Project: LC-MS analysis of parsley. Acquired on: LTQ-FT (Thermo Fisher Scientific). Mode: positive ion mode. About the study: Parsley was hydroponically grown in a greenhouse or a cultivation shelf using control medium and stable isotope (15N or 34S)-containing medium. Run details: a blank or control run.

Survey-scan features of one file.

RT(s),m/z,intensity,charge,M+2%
2415,614.3185,8.4e3,-,-
2419,614.2966,9.3e3,-,-
2419,552.8685,7.9e3,-,-
2419,552.8584,5.7e3,-,-
2431,691.0798,8.0e3,-,-
2431,330.3364,5.3e3,1,-
2433,614.2849,9.6e3,-,-
2433,691.0693,8.7e3,-,-
2433,552.8571,8.0e3,-,-
2435,552.8755,8.6e3,-,-
2442,552.8892,8.3e3,-,-
2442,502.6267,5.3e3,-,-
2444,330.3363,5.5e3,-,-
2451,324.2068,1.5e4,1,-
2455,614.3011,8.1e3,-,-
2455,520.3327,8.1e3,1,-
2457,614.2911,1.1e4,-,-
2457,552.8645,9.7e3,-,-
2457,691.0819,9.5e3,-,-
2457,502.6064,6.9e3,-,-
2457,789.8043,5.5e3,-,-
2466,691.1202,8.4e3,-,-
2466,502.6347,6.1e3,-,-
2471,552.8964,9.1e3,-,-
2475,614.3384,8.5e3,-,-
2480,552.9072,7.1e3,-,-
2482,614.3098,9.1e3,-,-
2484,691.0959,8.2e3,-,-
2489,324.2068,1.3e4,1,-
2502,614.3251,1.2e4,-,-
2502,552.8949,1.0e4,-,-
2502,502.6345,6.4e3,-,-
2507,330.3364,5.8e3,1,-
2511,564.3585,1.2e4,1,-
2511,614.2917,9.4e3,-,-
2511,691.0740,8.0e3,-,-
2511,552.8648,7.9e3,-,-
2511,502.6062,5.3e3,-,-
2513,324.2068,1.1e4,-,-
2520,614.3021,9.7e3,-,-
